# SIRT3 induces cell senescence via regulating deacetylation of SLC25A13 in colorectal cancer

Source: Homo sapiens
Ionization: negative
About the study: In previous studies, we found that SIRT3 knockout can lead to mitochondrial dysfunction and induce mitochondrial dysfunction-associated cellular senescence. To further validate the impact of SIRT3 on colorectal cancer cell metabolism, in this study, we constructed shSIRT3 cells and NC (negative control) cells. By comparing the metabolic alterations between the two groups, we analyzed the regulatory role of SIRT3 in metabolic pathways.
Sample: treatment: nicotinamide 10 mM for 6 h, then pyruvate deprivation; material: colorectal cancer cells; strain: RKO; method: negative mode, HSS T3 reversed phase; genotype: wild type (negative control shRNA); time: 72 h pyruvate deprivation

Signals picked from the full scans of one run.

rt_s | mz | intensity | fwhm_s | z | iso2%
378 | 256.0926 | 2.1e5 | 19 | - | -
379 | 122.0228 | 1.0e6 | 12 | - | -
379 | 189.8689 | 1.7e5 | 145 | - | -
380 | 321.0479 | 1.9e6 | 81 | - | -
382 | 96.9582 | 7.6e5 | 24 | - | -
382 | 99.9239 | 2.6e5 | 155 | - | -
384 | 131.0331 | 7.5e5 | 6 | - | -
384 | 88.0021 | 5.9e5 | 29 | - | -
384 | 232.8573 | 2.2e5 | 104 | - | -
384 | 149.0225 | 1.9e5 | 311 | - | -
385 | 101.0225 | 1.9e6 | 12 | - | -
385 | 145.0487 | 6.1e5 | 11 | - | -
387 | 89.9894 | 6.0e5 | 219 | - | -
387 | 383.1127 | 4.2e5 | 19 | 1 | -
388 | 129.0174 | 8.3e5 | 8 | - | -
389 | 96.9677 | 1.9e6 | 6 | - | -
390 | 322.0514 | 2.3e5 | 69 | - | -
390 | 399.1074 | 2.1e5 | 19 | - | -
393 | 116.9266 | 8.8e5 | 43 | - | -
393 | 91.0018 | 7.3e5 | 71 | - | -
393 | 96.9582 | 6.8e5 | 10 | - | -
394 | 99.0069 | 5.4e5 | 13 | - | -
398 | 96.9582 | 7.5e5 | 20 | - | -
399 | 101.0225 | 1.9e6 | 8 | - | -
399 | 129.0174 | 9.1e5 | 9 | - | -
399 | 252.9150 | 5.8e5 | 115 | - | -
399 | 290.0618 | 1.5e5 | 22 | - | -
400 | 227.0659 | 5.8e5 | 31 | 1 | -
400 | 144.0647 | 5.5e5 | 4 | - | -
401 | 96.9677 | 2.0e6 | 8 | - | -
401 | 122.0228 | 9.6e5 | 9 | - | -
401 | 273.0717 | 8.7e5 | 29 | 1 | -
402 | 129.0174 | 8.3e5 | 10 | - | -
402 | 257.0766 | 2.3e5 | 24 | - | -
403 | 103.9183 | 7.8e5 | 43 | - | -
403 | 242.0657 | 1.9e5 | 26 | - | -
405 | 232.9299 | 2.0e5 | 163 | - | -
406 | 207.9171 | 2.5e5 | 144 | - | -
411 | 116.9266 | 9.1e5 | 15 | - | -
411 | 88.0021 | 5.8e5 | 41 | - | -
411 | 229.9146 | 1.7e5 | 113 | - | -
412 | 145.0487 | 6.4e5 | 42 | 1 | -
413 | 96.9677 | 2.0e6 | 10 | - | -
413 | 122.0228 | 1.1e6 | 11 | - | -
413 | 129.0174 | 9.6e5 | 4 | - | -
413 | 144.0647 | 6.4e5 | 8 | 1 | -
413 | 119.0331 | 4.1e5 | 16 | - | -
414 | 174.9543 | 1.0e6 | 297 | - | -
415 | 411.0713 | 2.1e5 | 61 | 2 | -
416 | 142.0491 | 1.0e6 | 98 | - | -
416 | 99.0069 | 5.9e5 | 57 | - | -
417 | 129.0174 | 7.8e5 | 4 | - | -
417 | 96.9582 | 7.5e5 | 10 | - | -
417 | 251.8446 | 1.5e5 | 78 | - | -
419 | 96.9677 | 1.9e6 | 15 | - | -
419 | 242.8861 | 2.3e5 | 103 | - | -
420 | 241.8976 | 3.6e5 | 100 | - | -
420 | 231.8934 | 3.3e5 | 149 | - | -
420 | 104.9261 | 2.1e5 | 154 | - | -
422 | 146.9367 | 3.7e5 | 243 | - | -
422 | 214.8909 | 1.5e5 | 102 | - | -
424 | 101.0225 | 1.9e6 | 9 | - | -
424 | 113.0225 | 6.4e5 | 163 | - | -
424 | 144.0647 | 6.0e5 | 11 | - | -
424 | 188.9112 | 1.6e5 | 147 | - | -
425 | 122.0228 | 1.1e6 | 13 | - | -
425 | 119.0330 | 3.4e5 | 4 | - | -
426 | 364.1169 | 2.1e5 | 21 | - | -
428 | 103.9183 | 7.4e5 | 12 | - | -
429 | 249.8475 | 1.9e5 | 80 | - | -
430 | 101.0225 | 1.9e6 | 7 | - | -
430 | 307.8545 | 3.4e5 | 109 | - | -
430 | 187.9401 | 2.1e5 | 273 | - | -
431 | 96.9582 | 7.4e5 | 11 | - | -
431 | 88.9834 | 1.7e5 | 25 | - | -
432 | 243.8981 | 7.2e5 | 82 | - | -
432 | 245.8934 | 3.0e5 | 66 | - | -
432 | 378.0960 | 2.3e5 | 25 | - | -
432 | 89.9238 | 1.5e5 | 103 | - | -
434 | 101.0225 | 2.0e6 | 8 | - | -
435 | 190.9268 | 1.4e6 | 278 | - | -
435 | 144.0647 | 6.4e5 | 13 | - | -
435 | 309.8550 | 2.2e5 | 109 | - | -
436 | 88.9833 | 1.5e5 | 27 | - | -
438 | 96.9677 | 1.9e6 | 21 | - | -
438 | 194.9226 | 2.2e5 | 155 | - | -
438 | 362.1013 | 1.6e5 | 48 | - | -
439 | 96.9582 | 6.8e5 | 12 | - | -
440 | 122.0228 | 9.8e5 | 9 | - | -
440 | 90.9316 | 2.6e5 | 152 | - | -
440 | 179.9345 | 2.2e5 | 151 | - | -
441 | 131.0331 | 1.3e6 | 37 | - | -
442 | 119.0331 | 3.1e5 | 16 | - | -
443 | 173.1165 | 1.9e5 | 159 | - | -
443 | 199.0959 | 1.6e5 | 176 | - | -
446 | 101.0225 | 2.0e6 | 8 | - | -
446 | 129.0538 | 6.3e5 | 98 | - | -
446 | 115.0381 | 6.1e5 | 32 | - | -
446 | 88.0021 | 5.9e5 | 12 | - | -
446 | 100.0021 | 5.8e5 | 379 | - | -
447 | 146.9641 | 1.6e6 | 9 | - | -
447 | 258.9146 | 2.7e5 | 24 | - | -
448 | 132.8659 | 2.5e5 | 13 | - | -
448 | 110.9680 | 2.1e5 | 23 | - | -
449 | 200.9637 | 9.4e5 | 27 | - | -
449 | 260.9150 | 2.0e5 | 22 | - | -
449 | 157.0098 | 1.5e5 | 20 | - | -
450 | 101.0225 | 2.0e6 | 9 | - | -
450 | 129.9739 | 8.1e5 | 21 | - | -
450 | 144.0647 | 7.1e5 | 22 | - | -
450 | 180.9713 | 6.0e5 | 12 | - | -
450 | 102.9549 | 3.9e5 | 38 | - | -
450 | 119.0330 | 3.7e5 | 10 | - | -
450 | 156.9736 | 3.6e5 | 21 | - | -
450 | 371.8993 | 2.7e5 | 17 | - | -
450 | 303.9122 | 2.3e5 | 24 | - | -
450 | 316.9464 | 1.6e5 | 9 | - | -
451 | 122.0228 | 1.1e6 | 12 | - | -
451 | 248.9592 | 3.3e5 | 11 | - | -
452 | 129.0174 | 7.5e5 | 5 | - | -
452 | 299.9177 | 3.0e5 | 24 | - | -
453 | 146.9641 | 1.6e6 | 15 | - | -
453 | 312.9413 | 1.9e5 | 17 | - | -
454 | 275.9172 | 2.1e5 | 32 | - | -
454 | 292.9076 | 1.7e5 | 24 | - | -
455 | 119.9451 | 1.9e5 | 38 | - | -
456 | 96.9677 | 2.0e6 | 5 | - | -
456 | 119.0330 | 2.7e5 | 4 | - | -
457 | 99.0069 | 6.2e5 | 20 | - | -
458 | 103.9183 | 6.8e5 | 8 | - | -
459 | 192.9272 | 5.3e5 | 285 | - | -
459 | 317.0975 | 2.1e5 | 19 | - | -
460 | 119.0330 | 2.9e5 | 5 | - | -
461 | 96.9582 | 7.1e5 | 18 | - | -
461 | 164.9552 | 2.9e5 | 40 | - | -
462 | 302.1344 | 3.1e5 | 27 | 1 | -
462 | 243.8983 | 2.6e5 | 25 | - | -
462 | 214.8784 | 1.9e5 | 30 | - | -
462 | 269.2111 | 1.5e5 | 120 | - | -
463 | 129.0174 | 8.2e5 | 9 | - | -
463 | 103.9183 | 6.8e5 | 9 | - | -
463 | 199.8978 | 1.7e5 | 36 | - | -
464 | 78.9572 | 1.4e6 | 30 | - | -
464 | 159.0281 | 2.4e5 | 200 | - | -
465 | 101.0225 | 2.0e6 | 10 | - | -
465 | 122.0228 | 1.1e6 | 20 | - | -
465 | 145.0487 | 6.4e5 | 43 | 1 | -
465 | 129.0538 | 5.5e5 | 4 | - | -
465 | 119.0330 | 3.4e5 | 9 | - | -
465 | 169.0488 | 2.0e5 | 130 | - | -
465 | 186.9633 | 2.0e5 | 35 | - | -
465 | 122.0309 | 1.8e5 | 245 | - | -
466 | 153.0539 | 4.0e5 | 252 | - | -
470 | 214.0470 | 4.1e5 | 35 | - | -
471 | 96.9582 | 6.7e5 | 6 | - | -
471 | 122.8922 | 4.2e5 | 147 | - | -
471 | 201.8004 | 3.7e5 | 27 | - | -
471 | 162.8372 | 2.9e5 | 32 | - | -
471 | 160.8401 | 2.8e5 | 30 | - | -
471 | 259.0212 | 1.7e5 | 28 | - | -
472 | 199.8034 | 1.8e6 | 27 | - | -
472 | 115.0381 | 6.2e5 | 204 | - | -
474 | 78.9170 | 2.4e5 | 323 | - | -
475 | 78.9572 | 1.1e6 | 16 | - | -
475 | 103.9183 | 6.3e5 | 11 | - | -
475 | 119.0330 | 3.0e5 | 4 | - | -
475 | 222.8284 | 2.8e5 | 27 | - | -
476 | 87.9234 | 2.0e5 | 145 | - | -
477 | 129.0174 | 9.0e5 | 4 | - | -
478 | 143.0331 | 4.3e5 | 562 | - | -
479 | 130.0490 | 7.0e5 | 14 | - | -
480 | 142.0491 | 9.8e5 | 13 | - | -
481 | 119.0330 | 3.5e5 | 6 | - | -
481 | 193.8139 | 2.2e5 | 27 | - | -
482 | 205.8381 | 2.0e6 | 36 | - | -
482 | 207.8352 | 1.9e6 | 36 | 1 | 32
482 | 122.0228 | 1.1e6 | 7 | - | -
482 | 233.9293 | 4.1e5 | 43 | - | -
482 | 157.8611 | 2.6e5 | 39 | - | -
482 | 224.8254 | 2.5e5 | 27 | - | -
482 | 113.0589 | 1.8e5 | 246 | - | -
482 | 232.8573 | 1.6e5 | 28 | - | -
484 | 103.9183 | 5.7e5 | 5 | - | -
484 | 116.9810 | 2.2e5 | 14 | - | -
484 | 88.9832 | 1.8e5 | 9 | - | -
485 | 225.8959 | 9.8e5 | 29 | - | -
485 | 241.8908 | 3.4e5 | 29 | - | -
485 | 184.9840 | 1.9e5 | 25 | - | -
486 | 101.0225 | 1.7e6 | 13 | - | -
486 | 312.0937 | 1.4e6 | 23 | - | -
486 | 606.0720 | 1.1e6 | 7 | 1 | -
486 | 631.9358 | 3.7e5 | 4 | - | -
487 | 127.0130 | 1.6e6 | 215 | - | -
487 | 105.0174 | 7.0e5 | 406 | - | -
487 | 119.0331 | 4.3e5 | 14 | - | -
488 | 311.0620 | 4.3e5 | 4 | - | -
488 | 639.1364 | 3.4e5 | 4 | - | -
488 | 643.1137 | 3.3e5 | 4 | - | -
488 | 256.0567 | 2.7e5 | 4 | - | -
489 | 490.1054 | 2.0e6 | 4 | 1 | -
